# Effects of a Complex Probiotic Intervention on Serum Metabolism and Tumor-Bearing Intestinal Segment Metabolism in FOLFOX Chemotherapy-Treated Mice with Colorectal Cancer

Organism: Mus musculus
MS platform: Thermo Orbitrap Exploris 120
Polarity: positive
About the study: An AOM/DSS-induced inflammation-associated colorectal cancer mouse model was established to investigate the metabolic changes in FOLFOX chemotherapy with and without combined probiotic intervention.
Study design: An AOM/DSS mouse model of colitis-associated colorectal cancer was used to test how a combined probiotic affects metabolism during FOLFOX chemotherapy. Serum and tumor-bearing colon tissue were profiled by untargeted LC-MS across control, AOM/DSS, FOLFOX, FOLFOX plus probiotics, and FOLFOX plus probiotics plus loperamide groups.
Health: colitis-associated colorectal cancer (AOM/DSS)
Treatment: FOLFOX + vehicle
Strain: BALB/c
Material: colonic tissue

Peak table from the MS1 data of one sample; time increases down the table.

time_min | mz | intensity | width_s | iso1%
1.94 | 1015.670 | 1.0e6 | 3 | -
1.94 | 574.316 | 9.5e5 | 4 | -
1.94 | 171.055 | 9.2e5 | 13 | -
1.94 | 563.244 | 9.1e5 | 3 | -
1.94 | 532.375 | 7.1e5 | 3 | -
1.94 | 341.306 | 5.4e5 | 5 | -
1.94 | 83.379 | 5.0e5 | 3 | -
1.94 | 381.134 | 4.2e5 | 9 | -
1.94 | 124.337 | 4.1e5 | 3 | -
1.94 | 124.085 | 4.0e5 | 10 | -
1.94 | 83.155 | 3.8e5 | 3 | -
1.94 | 351.079 | 2.6e5 | 11 | -
1.95 | 504.306 | 2.8e6 | 4 | 23
1.95 | 530.358 | 1.7e6 | 3 | -
1.95 | 430.352 | 1.5e6 | 3 | 29
1.95 | 961.621 | 1.5e6 | 3 | 65
1.95 | 516.305 | 1.3e6 | 3 | -
1.95 | 963.637 | 1.2e6 | 3 | -
1.95 | 546.330 | 1.2e6 | 3 | -
1.95 | 772.386 | 1.1e6 | 4 | 41
1.95 | 532.280 | 9.7e5 | 3 | -
1.95 | 770.371 | 9.3e5 | 4 | -
1.95 | 312.216 | 8.9e5 | 4 | -
1.95 | 165.102 | 4.4e5 | 5 | -
1.96 | 275.142 | 2.6e6 | 3 | -
1.96 | 502.290 | 2.0e6 | 4 | -
1.96 | 170.117 | 1.3e6 | 4 | -
1.96 | 535.215 | 1.2e6 | 3 | -
1.96 | 520.282 | 1.2e6 | 5 | 49
1.96 | 171.149 | 8.7e5 | 73 | -
1.96 | 935.604 | 5.9e5 | 3 | -
1.96 | 949.622 | 4.9e5 | 3 | -
1.96 | 382.147 | 4.5e5 | 10 | -
1.96 | 390.162 | 4.4e5 | 8 | -
1.96 | 397.183 | 2.5e5 | 3 | -
1.97 | 380.131 | 2.3e6 | 11 | -
1.97 | 285.083 | 1.7e6 | 4 | -
1.97 | 120.102 | 1.7e6 | 7 | -
1.97 | 294.071 | 1.6e6 | 11 | 25
1.97 | 188.128 | 1.0e6 | 5 | -
1.97 | 377.145 | 1.0e6 | 4 | -
1.97 | 141.138 | 9.3e5 | 27 | -
1.97 | 492.309 | 9.1e5 | 3 | -
1.97 | 153.040 | 7.8e5 | 4 | -
1.97 | 746.373 | 7.3e5 | 3 | -
1.97 | 138.055 | 6.2e5 | 4 | -
1.97 | 313.122 | 3.0e5 | 3 | -
1.97 | 211.039 | 2.9e5 | 7 | -
1.97 | 362.207 | 2.6e5 | 5 | -
1.97 | 116.107 | 2.5e5 | 3 | -
1.98 | 349.096 | 3.1e6 | 3 | 14
1.98 | 504.342 | 2.8e6 | 4 | 28
1.98 | 520.316 | 1.7e6 | 3 | 29
1.98 | 734.409 | 1.3e6 | 3 | 38
1.98 | 404.142 | 1.1e6 | 8 | 20
1.98 | 744.355 | 8.1e5 | 3 | 33
1.98 | 508.412 | 8.0e5 | 3 | -
1.98 | 490.291 | 7.7e5 | 3 | -
1.98 | 436.282 | 5.9e5 | 4 | -
1.98 | 500.274 | 4.9e5 | 3 | -
1.98 | 294.080 | 4.8e5 | 10 | -
1.98 | 300.217 | 4.5e5 | 5 | -
1.98 | 516.248 | 4.4e5 | 3 | -
1.98 | 210.110 | 3.8e5 | 5 | -
1.98 | 166.122 | 2.9e5 | 2 | -
1.98 | 285.071 | 2.8e5 | 4 | -
1.99 | 452.277 | 3.1e6 | 3 | 23
1.99 | 310.201 | 2.2e6 | 3 | 17
1.99 | 492.248 | 1.8e6 | 3 | 29
1.99 | 124.039 | 1.0e6 | 3 | -
1.99 | 488.311 | 9.9e5 | 3 | -
1.99 | 248.168 | 6.5e5 | 3 | -
1.99 | 504.285 | 5.9e5 | 3 | -
1.99 | 584.372 | 3.8e5 | 3 | -
1.99 | 490.327 | 3.3e5 | 3 | -
1.99 | 292.096 | 2.6e5 | 7 | -
1.99 | 720.358 | 2.5e5 | 3 | -
2.00 | 402.321 | 1.0e6 | 3 | 19
2.00 | 128.143 | 1.0e6 | 13 | -
2.00 | 294.091 | 5.6e5 | 13 | -
2.00 | 402.206 | 5.0e5 | 5 | -
2.00 | 174.103 | 4.1e5 | 7 | -
2.00 | 315.109 | 3.7e5 | 15 | -
2.00 | 199.108 | 3.4e5 | 13 | -
2.00 | 167.081 | 3.3e5 | 15 | -
2.00 | 470.165 | 3.3e5 | 3 | -
2.00 | 174.098 | 2.9e5 | 4 | -
2.01 | 288.217 | 3.1e6 | 3 | 16
2.01 | 70.029 | 9.0e5 | 14 | -
2.01 | 358.258 | 7.1e5 | 5 | -
2.01 | 364.234 | 6.1e5 | 3 | -
2.01 | 357.117 | 5.6e5 | 3 | -
2.01 | 110.071 | 5.4e5 | 25 | -
2.01 | 196.080 | 5.2e5 | 4 | -
2.01 | 708.395 | 4.3e5 | 3 | -
2.01 | 199.999 | 3.6e5 | 7 | -
2.01 | 341.143 | 3.4e5 | 3 | -
2.01 | 316.042 | 2.9e5 | 15 | -
2.03 | 454.328 | 1.9e6 | 3 | 19
2.03 | 127.098 | 1.2e6 | 7 | -
2.03 | 462.296 | 9.9e5 | 4 | -
2.03 | 289.150 | 9.9e5 | 3 | -
2.03 | 478.270 | 5.3e5 | 3 | -
2.03 | 392.022 | 5.3e5 | 10 | -
2.03 | 282.112 | 3.7e5 | 3 | -
2.03 | 177.066 | 3.5e5 | 15 | -
2.03 | 214.118 | 3.3e5 | 11 | -
2.03 | 410.290 | 3.0e5 | 3 | -
2.04 | 198.062 | 1.1e6 | 4 | -
2.04 | 118.032 | 9.3e5 | 15 | -
2.04 | 343.102 | 2.5e5 | 5 | -
2.04 | 282.134 | 2.5e5 | 4 | -
2.05 | 140.002 | 1.8e6 | 8 | -
2.05 | 374.229 | 4.0e5 | 3 | -
2.05 | 168.025 | 3.7e5 | 13 | -
2.05 | 376.047 | 3.6e5 | 11 | -
2.05 | 172.083 | 3.3e5 | 5 | -
2.05 | 368.153 | 2.5e5 | 3 | -
2.06 | 258.108 | 1.6e6 | 3 | -
2.06 | 332.218 | 8.3e5 | 7 | 17
2.06 | 302.207 | 7.2e5 | 3 | -
2.06 | 126.066 | 6.8e5 | 9 | -
2.06 | 124.024 | 5.7e5 | 7 | -
2.06 | 526.189 | 5.1e5 | 3 | -
2.06 | 369.152 | 4.1e5 | 3 | -
2.06 | 88.050 | 3.7e5 | 15 | -
2.06 | 280.090 | 2.7e5 | 4 | -
2.06 | 111.092 | 2.5e5 | 36 | -
2.07 | 374.290 | 4.7e5 | 3 | -
2.08 | 286.201 | 1.6e6 | 5 | 15
2.08 | 166.086 | 1.3e6 | 4 | -
2.08 | 280.069 | 9.6e5 | 9 | 11
2.08 | 184.144 | 8.3e5 | 15 | -
2.08 | 540.366 | 8.0e5 | 3 | -
2.08 | 264.095 | 6.3e5 | 8 | -
2.08 | 541.339 | 4.0e5 | 3 | -
2.08 | 382.259 | 3.0e5 | 3 | -
2.08 | 224.113 | 2.9e5 | 3 | -
2.08 | 242.125 | 2.6e5 | 9 | -
2.09 | 288.192 | 3.2e6 | 3 | 14
2.09 | 344.243 | 2.1e6 | 3 | 19
2.09 | 273.048 | 1.1e6 | 4 | 10
2.09 | 257.074 | 6.6e5 | 5 | -
2.09 | 383.327 | 5.4e5 | 3 | -
2.09 | 326.148 | 4.4e5 | 3 | -
2.09 | 242.114 | 4.3e5 | 11 | -
2.09 | 162.066 | 3.9e5 | 15 | -
2.10 | 274.201 | 2.5e6 | 4 | 16
2.10 | 108.055 | 2.4e6 | 11 | 5
2.10 | 274.274 | 9.0e5 | 23 | 17
2.10 | 310.174 | 5.0e5 | 3 | -
2.10 | 87.055 | 4.9e5 | 14 | -
2.10 | 88.087 | 4.3e5 | 9 | -
2.10 | 276.134 | 4.3e5 | 3 | -
2.10 | 457.204 | 4.3e5 | 4 | -
2.10 | 808.585 | 3.6e5 | 3 | 46
2.10 | 174.039 | 2.9e5 | 4 | -
2.10 | 486.379 | 2.8e5 | 3 | -
2.10 | 190.012 | 2.8e5 | 4 | -
2.10 | 127.123 | 2.5e5 | 14 | -
2.12 | 281.150 | 2.5e6 | 3 | 15
2.12 | 152.057 | 2.0e6 | 5 | 5
2.12 | 426.322 | 9.6e5 | 4 | 23
2.12 | 393.225 | 9.0e5 | 7 | 17
2.12 | 331.015 | 7.0e5 | 3 | -
2.12 | 316.309 | 6.7e5 | 3 | 44
2.12 | 298.114 | 4.8e5 | 3 | -
2.12 | 283.069 | 4.7e5 | 7 | -
2.12 | 409.199 | 4.6e5 | 3 | -
2.12 | 449.128 | 4.0e5 | 7 | 30
2.12 | 335.222 | 4.0e5 | 9 | 24
2.12 | 284.186 | 3.9e5 | 3 | -
2.12 | 146.092 | 3.3e5 | 6 | -
2.12 | 317.211 | 3.1e5 | 7 | -
2.12 | 166.073 | 2.9e5 | 4 | -
2.12 | 345.177 | 2.8e5 | 5 | -
2.12 | 367.159 | 2.7e5 | 7 | -
2.12 | 426.285 | 2.6e5 | 3 | -
2.13 | 267.134 | 3.3e6 | 3 | 15
2.13 | 293.059 | 2.5e6 | 4 | 12
2.13 | 107.049 | 9.9e5 | 12 | -
2.13 | 512.335 | 7.0e5 | 3 | -
2.13 | 342.239 | 6.1e5 | 6 | 20
2.13 | 306.145 | 5.4e5 | 3 | -
2.13 | 315.041 | 4.9e5 | 4 | -
2.13 | 139.915 | 2.8e5 | 8 | -
2.13 | 370.259 | 2.6e5 | 3 | -
2.13 | 163.073 | 2.5e5 | 19 | -
2.13 | 115.086 | 2.5e5 | 23 | -
2.14 | 163.050 | 1.2e6 | 30 | -
2.14 | 268.104 | 5.9e5 | 14 | -
2.14 | 216.113 | 5.5e5 | 5 | -
2.14 | 129.066 | 5.2e5 | 22 | -
2.14 | 125.082 | 4.7e5 | 21 | -
2.14 | 306.091 | 4.6e5 | 5 | -
2.14 | 113.046 | 3.9e5 | 11 | -
2.14 | 223.094 | 2.7e5 | 12 | -
2.15 | 127.098 | 1.8e6 | 3 | -
2.15 | 165.066 | 1.1e6 | 30 | -
2.15 | 148.039 | 5.7e5 | 18 | -
